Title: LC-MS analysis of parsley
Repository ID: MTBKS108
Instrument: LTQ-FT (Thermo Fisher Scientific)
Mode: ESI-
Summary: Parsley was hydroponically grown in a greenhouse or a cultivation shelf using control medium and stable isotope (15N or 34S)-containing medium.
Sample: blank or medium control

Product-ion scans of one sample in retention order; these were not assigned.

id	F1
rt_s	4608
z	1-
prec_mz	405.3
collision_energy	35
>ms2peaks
{389.3, 999}
{343.3, 309}
{361.2, 237}
{311.0, 126}
{329.2, 36}
{363.1, 20}
{371.3, 16}
{339.2, 13}
{325.3, 13}
{315.3, 13}

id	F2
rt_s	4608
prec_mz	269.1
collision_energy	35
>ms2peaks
{251.1, 999}
{225.3, 250}
{223.4, 97}
{197.1, 94}
{240.9, 88}
{224.1, 79}
{243.3, 73}
{207.3, 71}
{123.0, 67}
{96.7, 62}

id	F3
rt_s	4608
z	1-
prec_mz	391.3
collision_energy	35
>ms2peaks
{345.3, 999}
{373.4, 303}
{327.3, 197}
{263.0, 41}
{347.0, 37}
{337.3, 36}
{169.2, 22}
{299.6, 20}
{171.2, 16}
{329.4, 15}

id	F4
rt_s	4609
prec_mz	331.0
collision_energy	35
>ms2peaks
{313.2, 999}
{285.2, 55}
{311.2, 48}
{235.1, 46}
{290.9, 40}
{314.1, 22}
{315.2, 16}
{295.4, 14}
{269.1, 14}
{243.4, 11}

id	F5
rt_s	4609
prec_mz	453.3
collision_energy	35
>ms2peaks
{407.4, 999}
{435.1, 91}
{200.9, 25}
{305.2, 24}
{409.4, 16}
{211.2, 14}
{395.4, 12}
{417.2, 11}

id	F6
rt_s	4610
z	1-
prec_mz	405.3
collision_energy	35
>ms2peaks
{389.4, 999}
{343.4, 325}
{361.3, 219}
{311.0, 102}
{329.4, 49}
{390.0, 18}
{312.0, 17}
{398.2, 15}
{363.4, 11}

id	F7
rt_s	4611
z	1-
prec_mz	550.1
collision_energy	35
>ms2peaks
{454.2, 999}
{219.9, 560}
{514.2, 463}
{201.8, 176}
{531.7, 119}
{504.1, 74}
{528.0, 63}
{492.0, 43}
{442.0, 33}
{460.3, 31}

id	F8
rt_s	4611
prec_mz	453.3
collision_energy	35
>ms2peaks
{407.4, 999}
{435.0, 52}
{439.4, 17}
{200.9, 15}
{352.0, 14}
{444.1, 12}
{385.1, 12}

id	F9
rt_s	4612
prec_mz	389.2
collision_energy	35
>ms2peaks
{371.4, 999}
{343.2, 156}
{372.5, 148}
{275.1, 139}
{261.1, 78}
{353.3, 76}
{373.4, 74}
{289.2, 59}
{233.1, 58}
{185.1, 52}

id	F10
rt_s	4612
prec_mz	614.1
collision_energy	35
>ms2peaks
{595.9, 999}
{566.7, 729}
{557.7, 329}
{314.7, 247}
{598.0, 238}
{417.3, 225}
{554.5, 202}
{570.4, 183}
{226.0, 152}
{596.8, 133}

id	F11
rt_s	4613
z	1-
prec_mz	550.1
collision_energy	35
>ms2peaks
{454.2, 999}
{219.9, 531}
{514.3, 325}
{201.9, 137}
{532.4, 63}
{512.1, 47}
{506.2, 35}
{504.8, 29}
{324.1, 27}
{509.0, 23}

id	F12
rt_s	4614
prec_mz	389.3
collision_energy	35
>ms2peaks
{371.3, 999}
{343.0, 171}
{261.2, 134}
{373.4, 125}
{275.2, 103}
{247.2, 82}
{303.3, 80}
{289.2, 77}
{362.3, 66}
{341.4, 57}

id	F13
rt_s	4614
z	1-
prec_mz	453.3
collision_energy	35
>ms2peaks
{407.4, 999}
{434.9, 47}
{435.6, 26}
{200.9, 24}
{433.1, 21}
{201.9, 15}

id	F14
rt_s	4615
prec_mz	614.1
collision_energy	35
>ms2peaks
{567.7, 999}
{546.3, 838}
{596.0, 822}
{576.0, 707}
{611.6, 596}
{578.3, 574}
{453.6, 550}
{569.9, 530}
{518.5, 372}
{343.0, 368}

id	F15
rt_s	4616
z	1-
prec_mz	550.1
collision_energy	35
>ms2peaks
{454.3, 999}
{219.9, 444}
{514.2, 276}
{201.8, 200}
{532.2, 110}
{533.0, 56}
{506.1, 51}
{166.7, 33}
{323.2, 25}
{184.7, 24}

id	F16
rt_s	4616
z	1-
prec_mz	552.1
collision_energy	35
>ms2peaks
{456.2, 999}
{221.8, 793}
{516.4, 299}
{514.2, 263}
{204.0, 117}
{506.2, 99}
{455.2, 88}
{534.1, 82}
{484.0, 82}
{549.2, 76}

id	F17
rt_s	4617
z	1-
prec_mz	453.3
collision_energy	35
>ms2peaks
{407.4, 999}
{435.1, 45}
{409.2, 34}
{200.9, 29}
{384.9, 16}
{439.1, 15}
{394.4, 11}
{281.0, 11}
{215.9, 10}

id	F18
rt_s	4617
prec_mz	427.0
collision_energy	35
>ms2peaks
{343.1, 999}
{363.1, 68}
{408.6, 58}
{381.3, 50}
{383.0, 42}
{409.4, 26}
{390.3, 25}
{380.3, 23}
{319.1, 18}
{353.9, 14}

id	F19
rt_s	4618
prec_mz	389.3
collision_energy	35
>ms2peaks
{371.3, 999}
{289.3, 160}
{343.1, 147}
{372.4, 121}
{247.3, 97}
{373.4, 96}
{275.3, 69}
{261.2, 64}
{343.7, 59}
{345.0, 46}

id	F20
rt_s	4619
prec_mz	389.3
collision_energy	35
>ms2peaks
{371.4, 999}
{343.1, 157}
{275.3, 144}
{289.2, 129}
{261.3, 121}
{372.5, 117}
{247.3, 102}
{353.2, 78}
{345.1, 58}
{257.4, 46}

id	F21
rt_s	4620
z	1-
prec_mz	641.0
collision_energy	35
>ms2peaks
{531.1, 999}
{623.2, 507}
{559.0, 222}
{527.4, 205}
{545.3, 169}
{311.1, 160}
{596.8, 142}
{579.0, 111}
{551.2, 92}
{594.9, 91}

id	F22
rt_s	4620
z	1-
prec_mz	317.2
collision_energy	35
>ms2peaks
{299.3, 999}
{301.4, 24}
{270.9, 12}

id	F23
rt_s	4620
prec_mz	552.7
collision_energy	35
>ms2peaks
{456.3, 999}
{221.8, 647}
{516.2, 381}
{457.2, 205}
{204.0, 138}
{506.1, 105}
{514.4, 94}
{515.4, 51}
{524.4, 50}
{454.3, 49}

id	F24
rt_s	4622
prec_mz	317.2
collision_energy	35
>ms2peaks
{299.3, 999}
{301.4, 27}
{270.9, 16}
{300.5, 10}

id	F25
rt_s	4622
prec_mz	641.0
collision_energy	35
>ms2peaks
{531.1, 999}
{545.5, 621}
{622.7, 616}
{579.0, 458}
{559.0, 237}
{595.0, 228}
{311.0, 175}
{603.3, 116}
{604.5, 114}
{557.0, 109}

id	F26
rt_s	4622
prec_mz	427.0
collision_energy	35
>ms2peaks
{343.1, 999}
{363.0, 105}
{409.0, 34}
{380.4, 24}
{355.1, 23}
{383.0, 22}
{381.5, 21}
{364.5, 18}
{354.3, 17}
{225.4, 15}

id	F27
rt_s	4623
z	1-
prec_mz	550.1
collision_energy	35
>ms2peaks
{456.2, 999}
{222.0, 594}
{516.4, 301}
{203.9, 200}
{514.3, 163}
{221.3, 130}
{484.1, 78}
{507.3, 77}
{533.8, 65}
{455.2, 62}

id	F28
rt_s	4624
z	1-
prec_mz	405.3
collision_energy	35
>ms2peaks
{359.3, 999}
{341.4, 276}
{387.4, 71}
{389.5, 19}
{361.2, 19}
{301.4, 12}
{257.4, 12}
{183.1, 12}
{303.3, 11}
{371.5, 11}

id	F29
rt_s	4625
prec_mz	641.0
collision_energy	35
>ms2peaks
{531.1, 999}
{623.3, 284}
{579.1, 276}
{622.6, 248}
{545.5, 193}
{594.1, 132}
{527.2, 82}
{596.4, 78}
{559.1, 75}
{631.0, 53}

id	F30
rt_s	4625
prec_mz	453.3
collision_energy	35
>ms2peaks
{407.3, 999}
{435.1, 118}
{435.8, 12}
{340.0, 10}

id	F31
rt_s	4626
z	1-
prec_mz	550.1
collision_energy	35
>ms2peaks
{456.3, 999}
{221.9, 925}
{516.3, 477}
{514.2, 258}
{203.9, 219}
{454.3, 137}
{505.8, 106}
{534.6, 84}
{393.5, 80}
{507.5, 80}

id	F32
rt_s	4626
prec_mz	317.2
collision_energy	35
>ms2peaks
{299.2, 999}
{301.3, 40}
{271.0, 15}
{237.2, 11}

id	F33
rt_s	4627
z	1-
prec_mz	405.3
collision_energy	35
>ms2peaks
{359.2, 999}
{341.4, 319}
{387.3, 94}
{361.0, 28}
{389.6, 11}
{388.1, 10}
{285.5, 10}
{287.5, 10}
{400.4, 10}

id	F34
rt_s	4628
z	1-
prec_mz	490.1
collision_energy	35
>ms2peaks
{454.3, 999}
{444.1, 30}
{472.3, 27}
{452.5, 24}
{471.3, 24}
{443.2, 20}
{445.1, 14}
{432.8, 11}
{446.6, 11}
{349.1, 10}

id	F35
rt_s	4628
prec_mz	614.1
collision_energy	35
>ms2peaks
{568.1, 999}
{595.9, 408}
{406.0, 375}
{567.1, 299}
{549.0, 275}
{528.4, 245}
{533.7, 232}
{281.8, 223}
{577.6, 206}
{400.4, 203}

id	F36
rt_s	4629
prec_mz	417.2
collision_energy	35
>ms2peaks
{399.2, 999}
{371.1, 816}
{353.2, 725}
{411.5, 244}
{327.3, 239}
{347.2, 211}
{299.4, 193}
{283.1, 186}
{372.7, 177}
{373.6, 153}

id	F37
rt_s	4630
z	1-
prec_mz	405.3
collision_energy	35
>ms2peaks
{359.3, 999}
{341.4, 247}
{387.4, 157}
{358.7, 87}
{361.2, 16}
{371.3, 15}
{389.2, 13}

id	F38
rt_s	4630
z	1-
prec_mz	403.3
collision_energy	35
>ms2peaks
{339.4, 999}
{357.4, 535}
{385.3, 293}
{356.7, 243}
{387.3, 60}
{359.1, 53}
{399.3, 32}
{286.7, 29}
{369.1, 26}
{367.0, 26}

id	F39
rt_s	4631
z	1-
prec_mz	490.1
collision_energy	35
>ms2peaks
{456.4, 999}
{454.2, 499}
{455.3, 386}
{445.4, 171}
{446.4, 72}
{473.5, 31}
{448.2, 26}
{449.7, 18}
{419.3, 15}
{237.2, 12}

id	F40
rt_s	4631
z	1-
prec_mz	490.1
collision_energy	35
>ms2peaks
{454.2, 999}
{472.4, 30}
{443.6, 21}
{445.4, 16}
{471.2, 15}
{428.3, 12}
{422.0, 10}

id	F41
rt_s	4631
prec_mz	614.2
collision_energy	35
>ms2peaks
{596.7, 999}
{557.3, 339}
{427.0, 248}
{569.3, 248}
{595.3, 233}
{579.5, 204}
{386.2, 159}
{578.4, 147}
{550.1, 134}
{545.9, 123}

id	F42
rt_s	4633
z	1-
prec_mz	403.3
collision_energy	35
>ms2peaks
{339.3, 999}
{357.2, 875}
{385.3, 139}
{397.3, 102}
{315.2, 80}
{384.6, 71}
{387.7, 62}
{367.4, 50}
{290.2, 49}
{387.0, 46}

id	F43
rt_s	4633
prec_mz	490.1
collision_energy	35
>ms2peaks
{454.2, 999}
{444.2, 66}
{452.2, 61}
{472.1, 47}
{262.4, 20}
{445.8, 14}
{468.7, 13}

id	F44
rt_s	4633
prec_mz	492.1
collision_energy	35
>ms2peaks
{456.2, 999}
{454.3, 421}
{455.5, 384}
{445.3, 86}
{446.1, 52}
{473.9, 29}
{448.3, 25}
{447.4, 25}
{474.8, 21}
{483.5, 20}

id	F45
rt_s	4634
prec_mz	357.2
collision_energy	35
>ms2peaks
{339.3, 999}
{341.4, 97}
{271.3, 62}
{315.4, 57}
{323.3, 56}
{215.0, 51}
{321.4, 46}
{285.3, 46}
{299.2, 45}
{311.0, 38}

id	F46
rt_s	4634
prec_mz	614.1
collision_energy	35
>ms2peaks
{596.8, 999}
{569.6, 898}
{529.9, 770}
{360.2, 724}
{476.8, 686}
{469.9, 665}
{595.2, 605}
{384.3, 503}
{605.5, 468}
{397.1, 433}

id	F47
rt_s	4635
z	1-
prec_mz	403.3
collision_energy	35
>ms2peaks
{339.3, 999}
{357.2, 998}
{385.3, 293}
{387.2, 56}
{307.0, 48}
{313.2, 46}
{367.4, 41}
{317.2, 35}
{399.4, 28}
{344.9, 27}

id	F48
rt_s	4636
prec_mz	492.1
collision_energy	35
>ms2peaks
{456.3, 999}
{454.3, 501}
{455.3, 358}
{445.2, 146}
{473.4, 53}
{449.7, 27}
{446.3, 27}
{474.4, 18}
{327.6, 16}
{463.5, 15}

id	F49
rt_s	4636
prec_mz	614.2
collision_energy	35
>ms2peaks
{469.5, 999}
{577.8, 984}
{596.3, 775}
{383.2, 632}
{291.3, 594}
{361.2, 594}
{568.0, 560}
{542.2, 493}
{569.9, 492}
{231.2, 448}

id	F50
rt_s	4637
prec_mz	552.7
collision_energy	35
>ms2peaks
{456.2, 999}
{221.8, 698}
{516.2, 204}
{457.1, 170}
{514.3, 152}
{534.2, 137}
{203.9, 135}
{506.3, 108}
{537.3, 70}
{507.4, 56}

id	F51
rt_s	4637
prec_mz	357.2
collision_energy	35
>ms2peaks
{339.3, 999}
{341.4, 132}
{323.3, 129}
{285.2, 93}
{271.1, 73}
{299.4, 61}
{313.4, 50}
{301.2, 38}
{243.2, 35}
{283.1, 31}

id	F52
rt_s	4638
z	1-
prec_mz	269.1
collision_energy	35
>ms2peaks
{251.1, 999}
{225.2, 743}
{207.2, 537}
{211.4, 173}
{209.3, 120}
{182.3, 100}
{186.2, 97}
{233.4, 94}
{223.1, 90}
{128.8, 89}

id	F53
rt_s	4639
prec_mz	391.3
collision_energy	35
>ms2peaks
{345.3, 999}
{373.2, 234}
{327.4, 206}
{337.3, 67}
{374.3, 46}
{331.3, 38}
{375.4, 38}
{347.0, 34}
{249.3, 31}
{206.2, 30}

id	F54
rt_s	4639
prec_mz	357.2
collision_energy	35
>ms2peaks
{339.3, 999}
{341.4, 137}
{323.3, 102}
{315.0, 65}
{285.4, 62}
{313.3, 54}
{229.3, 39}
{271.1, 38}
{311.1, 35}
{321.5, 34}

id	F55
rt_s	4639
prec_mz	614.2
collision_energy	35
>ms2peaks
{596.6, 999}
{598.5, 343}
{567.3, 250}
{427.3, 240}
{568.9, 160}
{414.0, 148}
{570.2, 126}
{568.2, 123}
{595.5, 113}
{614.2, 112}

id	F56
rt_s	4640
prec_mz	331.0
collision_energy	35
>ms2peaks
{313.3, 999}
{285.1, 78}
{235.0, 63}
{267.2, 42}
{295.3, 25}
{286.8, 22}
{251.3, 19}
{284.4, 18}
{241.4, 16}
{213.2, 12}

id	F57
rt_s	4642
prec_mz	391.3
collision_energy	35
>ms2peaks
{345.2, 999}
{373.3, 267}
{327.4, 229}
{243.1, 34}
{247.3, 26}
{371.1, 26}
{221.3, 26}
{305.3, 25}
{249.3, 25}
{356.2, 19}

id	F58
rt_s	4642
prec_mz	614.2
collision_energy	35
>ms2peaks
{540.3, 999}
{613.9, 606}
{590.9, 559}
{568.8, 535}
{572.2, 503}
{596.4, 408}
{455.7, 310}
{255.8, 290}
{581.7, 288}
{593.9, 266}

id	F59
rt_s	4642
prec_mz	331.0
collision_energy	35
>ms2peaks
{313.4, 999}
{285.0, 113}
{268.3, 32}
{234.9, 22}
{315.5, 19}
{286.4, 16}
{263.0, 12}
{311.0, 12}
{295.1, 12}
{287.0, 10}

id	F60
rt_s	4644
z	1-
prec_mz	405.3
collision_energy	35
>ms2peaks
{389.4, 999}
{343.4, 210}
{361.2, 200}
{311.1, 103}
{329.3, 76}
{293.0, 30}
{363.3, 25}
{371.3, 21}
{312.1, 21}
{345.4, 17}
